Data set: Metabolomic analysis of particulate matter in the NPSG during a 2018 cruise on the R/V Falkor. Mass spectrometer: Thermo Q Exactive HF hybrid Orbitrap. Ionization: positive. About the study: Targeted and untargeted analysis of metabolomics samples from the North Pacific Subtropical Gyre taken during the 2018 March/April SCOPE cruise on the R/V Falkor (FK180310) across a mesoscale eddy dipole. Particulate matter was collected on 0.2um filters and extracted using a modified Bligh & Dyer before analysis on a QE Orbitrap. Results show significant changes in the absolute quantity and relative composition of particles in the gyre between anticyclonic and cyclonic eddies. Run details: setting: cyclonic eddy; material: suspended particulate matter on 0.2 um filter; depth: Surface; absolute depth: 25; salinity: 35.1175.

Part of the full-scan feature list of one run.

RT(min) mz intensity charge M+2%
6.65 176.092 1.3e5 - -
6.65 159.065 6.1e4 - -
6.65 192.011 5.8e4 - -
6.65 84.056 5.5e4 - -
6.65 97.102 5.4e4 - -
6.65 87.056 5.1e4 - -
6.65 197.081 4.8e4 - -
6.65 89.108 4.3e4 - -
6.66 328.086 2.3e5 - -
6.68 156.057 1.9e5 - -
6.68 289.165 5.3e4 - -
6.68 258.170 5.0e4 - -
6.68 117.103 4.8e4 - -
6.70 175.036 9.8e4 - -
6.70 216.107 6.6e4 - -
6.70 396.223 5.3e4 - -
6.71 213.112 1.9e5 - -
6.71 196.021 1.4e5 - -
6.71 215.065 1.1e5 - -
6.71 438.270 5.7e4 - -
6.71 240.123 5.6e4 - -
6.71 434.239 5.1e4 - -
6.71 212.136 5.0e4 - -
6.73 193.010 2.4e5 - -
6.73 171.065 1.7e5 - -
6.73 135.030 1.3e5 - -
6.73 98.061 9.1e4 - -
6.73 218.003 6.5e4 - -
6.73 218.103 6.2e4 - -
6.73 88.040 5.8e4 - -
6.73 188.092 5.8e4 - -
6.73 147.984 5.6e4 - -
6.73 110.035 5.6e4 - -
6.73 149.060 5.1e4 - -
6.73 385.221 4.7e4 - -
6.73 354.051 4.5e4 - -
6.74 232.118 6.9e4 - -
6.74 271.190 5.9e4 - -
6.74 149.117 5.0e4 - -
6.74 319.195 4.9e4 - -
6.76 119.069 6.1e4 - -
6.76 348.238 5.8e4 - -
6.76 127.050 5.6e4 - -
6.77 182.067 6.9e4 - -
6.79 63.064 1.2e5 - -
6.79 214.107 6.5e4 - -
6.79 140.107 5.2e4 - -
6.79 432.259 5.2e4 - -
6.79 434.275 5.1e4 - -
6.79 105.074 5.1e4 - -
6.79 274.129 5.0e4 - -
6.80 83.086 4.9e4 - -
6.82 105.045 4.6e4 - -
6.83 383.205 6.3e4 - -
6.83 60.065 5.9e4 - -
6.83 243.159 5.4e4 - -
6.83 300.181 4.3e4 - -
6.85 169.069 6.0e4 - -
6.85 313.143 5.4e4 - -
6.87 168.069 2.4e5 - -
6.87 101.071 3.8e4 - -
6.88 404.264 5.3e4 - -
6.88 182.045 4.2e4 - -
6.90 222.149 4.9e4 - -
6.91 181.105 1.3e5 - -
6.91 355.174 5.5e4 - -
6.93 122.032 1.9e5 - -
6.93 168.102 1.3e5 - -
6.93 221.154 5.2e4 - -
6.93 130.134 4.5e4 - -
6.94 130.050 6.8e4 - -
6.96 85.029 7.4e4 - -
6.97 184.097 6.5e4 - -
6.97 149.117 5.0e4 - -
6.97 205.122 4.9e4 - -
6.99 166.086 3.0e5 - -
6.99 189.123 1.0e5 - -
6.99 206.139 7.2e4 - -
6.99 172.133 6.8e4 - -
6.99 169.069 5.8e4 - -
6.99 387.200 5.4e4 - -
6.99 71.050 4.7e4 - -
6.99 89.108 4.3e4 - -
7.00 272.186 6.3e4 - -
7.00 232.191 6.0e4 - -
7.00 119.069 6.0e4 - -
7.00 344.207 4.4e4 - -
7.02 72.081 2.7e5 - -
7.02 396.223 5.0e4 - -
7.03 158.154 1.4e5 - -
7.03 144.085 7.1e4 - -
7.03 96.089 5.8e4 - -
7.03 222.149 5.4e4 - -
7.03 83.086 5.3e4 - -
7.03 296.918 4.9e4 - -
7.05 191.074 2.1e5 - -
7.05 226.937 1.4e5 - -
7.05 358.880 7.5e4 - -
7.05 187.144 7.0e4 - -
7.05 140.079 4.9e4 - -
